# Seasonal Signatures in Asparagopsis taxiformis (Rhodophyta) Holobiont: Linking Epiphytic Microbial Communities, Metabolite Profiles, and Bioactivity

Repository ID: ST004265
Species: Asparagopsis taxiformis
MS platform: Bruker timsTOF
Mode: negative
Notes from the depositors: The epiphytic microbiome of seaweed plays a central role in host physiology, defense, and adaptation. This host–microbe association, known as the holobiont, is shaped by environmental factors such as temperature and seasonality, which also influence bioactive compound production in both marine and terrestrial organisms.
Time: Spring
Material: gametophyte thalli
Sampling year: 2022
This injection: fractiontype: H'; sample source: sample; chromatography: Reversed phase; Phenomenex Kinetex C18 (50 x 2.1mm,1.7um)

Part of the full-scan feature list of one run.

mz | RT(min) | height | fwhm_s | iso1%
513.358 | 9.43 | 1.6e3 | 17 | -
479.335 | 9.43 | 1.3e3 | 13 | -
439.342 | 9.46 | 4.3e3 | 24 | -
643.399 | 9.46 | 3.6e3 | 7 | -
652.286 | 9.46 | 2.5e3 | 9 | -
555.391 | 9.46 | 2.4e3 | 11 | -
517.330 | 9.46 | 2.3e3 | 7 | -
475.320 | 9.46 | 1.8e3 | 9 | -
819.491 | 9.46 | 1.8e3 | 7 | -
467.373 | 9.46 | 1.7e3 | 13 | -
495.367 | 9.46 | 1.5e3 | 9 | -
484.371 | 9.46 | 1.2e3 | 9 | -
532.365 | 9.49 | 4.2e3 | 9 | -
707.470 | 9.49 | 3.2e3 | 11 | -
465.359 | 9.49 | 3.1e3 | 19 | -
503.314 | 9.49 | 2.3e3 | 7 | -
507.370 | 9.49 | 2.1e3 | 58 | -
768.373 | 9.52 | 5.6e3 | 9 | -
816.501 | 9.52 | 5.4e3 | 8 | 40
297.279 | 9.52 | 4.3e3 | 11 | -
739.500 | 9.52 | 4.0e3 | 8 | -
701.443 | 9.52 | 2.9e3 | 24 | 69
442.390 | 9.52 | 2.6e3 | 11 | -
428.374 | 9.52 | 1.9e3 | 8 | -
493.356 | 9.52 | 1.8e3 | 9 | -
751.446 | 9.52 | 1.6e3 | 23 | -
671.473 | 9.52 | 1.6e3 | 43 | -
495.316 | 9.52 | 1.6e3 | 13 | -
997.334 | 9.55 | 3.6e3 | 9 | -
600.432 | 9.55 | 3.6e3 | 11 | 48
155.002 | 9.55 | 3.2e3 | 15 | -
720.297 | 9.55 | 2.8e3 | 13 | -
328.286 | 9.55 | 2.1e3 | 9 | -
691.457 | 9.55 | 1.8e3 | 19 | -
787.500 | 9.55 | 1.7e3 | 21 | -
803.490 | 9.55 | 1.7e3 | 13 | -
323.259 | 9.59 | 4.3e3 | 13 | -
853.512 | 9.59 | 2.6e3 | 13 | -
463.341 | 9.59 | 1.9e3 | 41 | -
378.297 | 9.59 | 1.2e3 | 21 | -
219.139 | 9.62 | 5.8e3 | 11 | -
505.390 | 9.62 | 5.3e3 | 9 | -
588.467 | 9.62 | 5.0e3 | 8 | -
221.155 | 9.62 | 3.6e3 | 68 | -
461.342 | 9.62 | 3.1e3 | 28 | -
714.535 | 9.62 | 2.6e3 | 9 | -
379.321 | 9.62 | 1.9e3 | 34 | -
311.117 | 9.62 | 1.7e3 | 26 | -
459.369 | 9.62 | 1.6e3 | 19 | -
770.491 | 9.62 | 1.5e3 | 15 | -
237.099 | 9.62 | 1.5e3 | 21 | -
395.353 | 9.62 | 1.4e3 | 11 | -
747.447 | 9.65 | 3.5e3 | 23 | 66
837.515 | 9.65 | 2.1e3 | 15 | -
733.433 | 9.65 | 1.7e3 | 23 | -
325.295 | 9.65 | 1.5e3 | 17 | -
679.447 | 9.65 | 1.3e3 | 15 | -
625.560 | 9.68 | 3.7e3 | 13 | -
531.427 | 9.68 | 2.7e3 | 8 | -
513.379 | 9.68 | 2.4e3 | 15 | -
795.500 | 9.68 | 2.2e3 | 13 | -
407.316 | 9.68 | 2.2e3 | 13 | -
855.545 | 9.68 | 1.9e3 | 9 | -
733.467 | 9.68 | 1.8e3 | 56 | -
526.312 | 9.68 | 1.2e3 | 13 | -
476.276 | 9.71 | 5.4e3 | 17 | 34
496.282 | 9.71 | 5.0e3 | 17 | 37
556.301 | 9.71 | 4.3e3 | 17 | 40
537.398 | 9.71 | 4.1e3 | 9 | -
857.505 | 9.71 | 2.5e3 | 17 | 63
536.294 | 9.71 | 2.2e3 | 11 | -
666.303 | 9.71 | 2.1e3 | 28 | -
669.622 | 9.71 | 2.0e3 | 9 | -
688.487 | 9.71 | 1.4e3 | 23 | -
969.578 | 9.71 | 1.2e3 | 8 | -
817.512 | 9.74 | 5.3e3 | 6 | -
324.291 | 9.74 | 5.1e3 | 32 | -
680.318 | 9.74 | 4.1e3 | 19 | -
391.021 | 9.74 | 3.5e3 | 17 | -
332.297 | 9.74 | 3.2e3 | 19 | -
847.519 | 9.74 | 2.8e3 | 47 | -
846.509 | 9.74 | 2.5e3 | 36 | -
753.460 | 9.74 | 2.1e3 | 17 | -
504.377 | 9.74 | 1.7e3 | 19 | -
384.313 | 9.74 | 1.6e3 | 23 | -
478.354 | 9.77 | 5.2e3 | 9 | -
867.533 | 9.77 | 5.1e3 | 8 | -
405.037 | 9.77 | 3.7e3 | 17 | -
458.372 | 9.77 | 2.5e3 | 15 | -
750.418 | 9.77 | 2.3e3 | 11 | -
313.275 | 9.77 | 1.9e3 | 19 | -
345.017 | 9.77 | 1.8e3 | 11 | -
953.582 | 9.77 | 1.6e3 | 21 | -
678.278 | 9.77 | 1.4e3 | 8 | -
563.250 | 9.77 | 1.4e3 | 23 | -
236.107 | 9.77 | 1.3e3 | 8 | -
779.497 | 9.81 | 4.8e3 | 11 | -
488.258 | 9.81 | 4.1e3 | 9 | -
612.272 | 9.81 | 2.9e3 | 9 | -
537.306 | 9.81 | 2.5e3 | 51 | -
383.175 | 9.81 | 1.8e3 | 60 | -
501.358 | 9.81 | 1.5e3 | 11 | -
797.503 | 9.81 | 1.4e3 | 8 | -
549.416 | 9.81 | 1.3e3 | 11 | -
638.482 | 9.84 | 5.0e3 | 9 | -
455.354 | 9.84 | 4.8e3 | 9 | -
644.457 | 9.84 | 3.5e3 | 24 | 50
524.433 | 9.84 | 3.2e3 | 11 | -
365.343 | 9.84 | 2.7e3 | 9 | -
647.218 | 9.84 | 1.7e3 | 15 | -
628.462 | 9.87 | 5.0e3 | 17 | 44
394.333 | 9.87 | 4.9e3 | 7 | -
642.477 | 9.87 | 3.7e3 | 13 | 52
639.187 | 9.87 | 2.6e3 | 17 | -
637.189 | 9.87 | 2.1e3 | 11 | -
505.354 | 9.87 | 1.5e3 | 23 | -
679.276 | 9.87 | 1.4e3 | 17 | -
351.252 | 9.90 | 5.7e3 | 7 | -
626.481 | 9.90 | 5.4e3 | 11 | 50
283.832 | 9.90 | 5.3e3 | 7 | -
284.132 | 9.90 | 4.8e3 | 7 | -
365.266 | 9.90 | 4.6e3 | 53 | -
523.349 | 9.90 | 3.2e3 | 15 | -
481.303 | 9.90 | 2.7e3 | 135 | -
442.266 | 9.90 | 2.2e3 | 43 | -
508.367 | 9.90 | 1.5e3 | 45 | -
818.308 | 9.93 | 2.3e3 | 47 | -
592.205 | 9.93 | 1.4e3 | 13 | -
787.464 | 9.96 | 6.0e3 | 11 | -
668.493 | 9.96 | 5.6e3 | 13 | 56
467.374 | 9.96 | 3.4e3 | 13 | -
832.324 | 9.96 | 3.2e3 | 41 | -
238.912 | 9.96 | 2.3e3 | 62 | -
476.339 | 9.99 | 5.2e3 | 9 | -
467.338 | 9.99 | 4.8e3 | 9 | -
536.158 | 9.99 | 4.6e3 | 9 | -
729.434 | 9.99 | 4.6e3 | 21 | 58
646.476 | 9.99 | 2.9e3 | 21 | -
538.155 | 9.99 | 2.6e3 | 8 | -
534.159 | 9.99 | 2.5e3 | 8 | -
481.353 | 9.99 | 2.3e3 | 21 | -
630.478 | 10.02 | 5.1e3 | 8 | -
605.406 | 10.02 | 4.0e3 | 6 | -
527.396 | 10.02 | 3.6e3 | 11 | -
393.338 | 10.02 | 3.2e3 | 15 | -
611.523 | 10.02 | 2.4e3 | 8 | -
628.498 | 10.02 | 2.0e3 | 9 | -
523.335 | 10.02 | 1.4e3 | 13 | -
813.537 | 10.06 | 5.1e3 | 9 | 49
897.537 | 10.06 | 3.5e3 | 43 | 63
445.368 | 10.06 | 3.5e3 | 11 | -
883.522 | 10.06 | 2.3e3 | 40 | -
475.345 | 10.06 | 1.4e3 | 30 | -
533.324 | 10.09 | 5.7e3 | 9 | -
719.487 | 10.09 | 3.5e3 | 8 | -
555.267 | 10.09 | 3.4e3 | 118 | 52
687.425 | 10.09 | 3.3e3 | 13 | 68
597.369 | 10.09 | 3.3e3 | 49 | -
640.499 | 10.09 | 2.5e3 | 8 | -
419.317 | 10.09 | 1.9e3 | 25 | -
718.512 | 10.09 | 1.7e3 | 13 | -
535.320 | 10.12 | 4.9e3 | 17 | 35
583.377 | 10.12 | 4.7e3 | 8 | -
620.426 | 10.12 | 3.3e3 | 17 | -
239.061 | 10.12 | 2.7e3 | 11 | -
697.653 | 10.12 | 2.6e3 | 15 | -
601.451 | 10.12 | 2.4e3 | 11 | -
747.447 | 10.12 | 2.4e3 | 19 | -
421.282 | 10.12 | 2.3e3 | 75 | -
626.271 | 10.12 | 2.2e3 | 15 | -
733.434 | 10.12 | 2.2e3 | 25 | -
582.359 | 10.12 | 2.1e3 | 82 | -
409.332 | 10.12 | 1.9e3 | 15 | -
592.465 | 10.12 | 1.4e3 | 21 | -
526.313 | 10.12 | 1.4e3 | 11 | -
585.528 | 10.12 | 1.3e3 | 9 | -
369.338 | 10.15 | 6.1e3 | 13 | 33
505.390 | 10.15 | 5.7e3 | 23 | -
720.296 | 10.15 | 5.3e3 | 13 | -
328.287 | 10.15 | 3.9e3 | 9 | -
363.185 | 10.15 | 3.0e3 | 111 | -
501.359 | 10.15 | 2.5e3 | 19 | -
734.310 | 10.15 | 2.5e3 | 9 | -
409.368 | 10.15 | 2.0e3 | 15 | -
466.310 | 10.15 | 1.9e3 | 21 | -
807.525 | 10.15 | 1.6e3 | 11 | -
473.300 | 10.15 | 1.5e3 | 11 | -
689.465 | 10.15 | 1.4e3 | 13 | -
564.404 | 10.18 | 5.9e3 | 13 | 44
528.428 | 10.18 | 3.8e3 | 13 | 43
439.379 | 10.18 | 3.7e3 | 13 | -
511.272 | 10.18 | 3.0e3 | 17 | -
574.431 | 10.18 | 2.6e3 | 11 | -
588.448 | 10.18 | 2.5e3 | 11 | -
850.516 | 10.18 | 1.9e3 | 15 | -
504.378 | 10.18 | 1.7e3 | 15 | -
735.482 | 10.18 | 1.3e3 | 11 | -
393.374 | 10.21 | 4.3e3 | 17 | -
623.490 | 10.21 | 3.6e3 | 25 | 49
335.296 | 10.21 | 2.5e3 | 11 | -
